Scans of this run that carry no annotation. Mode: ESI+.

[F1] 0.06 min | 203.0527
#mass/charge | Relative intensity
75.069 | 5
77.987 | 5
107.085 | 6
147.117 | 13
175.148 | 5
203.053 | 100

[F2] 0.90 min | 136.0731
#mass/charge | Relative intensity
55.935 | 71
56.965 | 37
67.055 | 57
72.937 | 74
76.933 | 51
81.070 | 69
91.054 | 82
93.070 | 78
95.049 | 64
95.086 | 56
107.085 | 65
109.065 | 100
117.959 | 44
119.068 | 35
122.074 | 40
130.077 | 35
132.013 | 37

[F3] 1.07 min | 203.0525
#mass/charge | Relative intensity
147.117 | 11
203.053 | 100

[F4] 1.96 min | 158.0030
#mass/charge | Relative intensity
55.935 | 10
74.938 | 8
78.997 | 13
88.968 | 6
90.977 | 13
97.008 | 36
100.075 | 9
106.992 | 47
114.972 | 7
115.964 | 8
116.962 | 7
117.959 | 14
125.003 | 100
128.951 | 16
134.972 | 9
135.946 | 11
140.107 | 7
146.961 | 7
153.957 | 7

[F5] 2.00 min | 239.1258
#mass/charge | Relative intensity
118.144 | 7
152.126 | 7
161.133 | 8
207.098 | 8
208.869 | 7
229.062 | 14
239.125 | 100

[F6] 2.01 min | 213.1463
#mass/charge | Relative intensity
132.081 | 8
138.929 | 9
170.141 | 8
177.090 | 15
185.072 | 14
213.146 | 100

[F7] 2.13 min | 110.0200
#mass/charge | Relative intensity
67.055 | 11
77.999 | 11
81.070 | 4
87.004 | 100
88.004 | 4
90.948 | 4
96.009 | 8
97.010 | 3

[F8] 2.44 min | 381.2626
#mass/charge | Relative intensity
58.964 | 5
171.063 | 17
191.074 | 7
217.154 | 6
381.263 | 100

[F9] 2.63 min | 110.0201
#mass/charge | Relative intensity
67.055 | 4
77.999 | 18
87.004 | 100
90.948 | 3
96.009 | 12

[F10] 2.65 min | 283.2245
#mass/charge | Relative intensity
65.093 | 5
65.981 | 6
88.073 | 6
95.085 | 7
113.123 | 6
123.948 | 7
172.032 | 7
177.220 | 8
184.017 | 6
283.225 | 100

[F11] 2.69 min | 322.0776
#mass/charge | Relative intensity
266.999 | 4
281.051 | 11
283.031 | 17
299.062 | 100
300.062 | 14

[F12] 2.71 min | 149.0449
#mass/charge | Relative intensity
91.057 | 22
105.034 | 100
105.070 | 45
121.029 | 19
135.016 | 16
149.045 | 33

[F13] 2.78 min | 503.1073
#mass/charge | Relative intensity
61.948 | 5
73.047 | 12
75.048 | 6
91.057 | 22
141.840 | 7
149.045 | 20
167.055 | 60
239.096 | 13
281.052 | 12
299.062 | 100
344.977 | 11
359.031 | 10
415.031 | 9

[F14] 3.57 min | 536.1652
#mass/charge | Relative intensity
73.047 | 14
91.057 | 23
149.045 | 22
167.055 | 44
221.085 | 4
223.063 | 6
225.043 | 5
239.095 | 10
281.051 | 15
283.032 | 6
299.062 | 100
300.063 | 10
344.977 | 13
359.028 | 10
415.037 | 9

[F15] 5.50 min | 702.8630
#mass/charge | Relative intensity
90.977 | 59
158.964 | 55
223.179 | 6
226.952 | 100
258.930 | 6
298.990 | 7
362.925 | 12
566.942 | 8

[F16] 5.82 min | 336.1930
#mass/charge | Relative intensity
64.978 | 100
90.976 | 5
107.060 | 6
148.087 | 3
158.964 | 3
200.952 | 15
230.139 | 5
254.140 | 3
336.193 | 91

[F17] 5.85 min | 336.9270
#mass/charge | Relative intensity
64.978 | 100
90.977 | 4
107.060 | 4
200.952 | 16

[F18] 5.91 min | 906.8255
#mass/charge | Relative intensity
59.056 | 5
60.892 | 5
90.977 | 38
91.871 | 8
128.074 | 6
158.964 | 46
226.952 | 100
362.928 | 15
424.393 | 6
515.364 | 7
700.378 | 7
730.577 | 7

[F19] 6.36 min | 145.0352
#mass/charge | Relative intensity
62.929 | 11
97.008 | 7
99.044 | 8
103.956 | 7
104.009 | 4
121.966 | 63
122.019 | 100

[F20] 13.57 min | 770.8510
#mass/charge | Relative intensity
67.968 | 5
90.977 | 51
129.906 | 6
135.987 | 5
141.068 | 6
151.961 | 5
158.964 | 51
206.861 | 6
226.952 | 100
240.848 | 6
276.934 | 5
362.927 | 9

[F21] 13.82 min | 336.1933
#mass/charge | Relative intensity
64.978 | 81
90.977 | 3
107.061 | 8
124.087 | 4
177.878 | 2
200.952 | 9
230.142 | 3
249.038 | 3
336.193 | 100

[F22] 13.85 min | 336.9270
#mass/charge | Relative intensity
64.978 | 100
107.061 | 4
200.952 | 12

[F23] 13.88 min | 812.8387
#mass/charge | Relative intensity
52.981 | 4
64.978 | 49
90.977 | 12
91.871 | 5
158.965 | 7
200.952 | 100
226.952 | 7
310.663 | 6
336.926 | 25
385.102 | 6
404.920 | 7
512.729 | 6
553.054 | 6
713.096 | 7

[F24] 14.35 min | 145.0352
#mass/charge | Relative intensity
62.929 | 12
97.008 | 7
99.044 | 7
103.956 | 6
104.009 | 3
121.966 | 54
122.019 | 100

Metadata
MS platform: Q Exactive
Method: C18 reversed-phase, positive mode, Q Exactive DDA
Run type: blank
Dataset: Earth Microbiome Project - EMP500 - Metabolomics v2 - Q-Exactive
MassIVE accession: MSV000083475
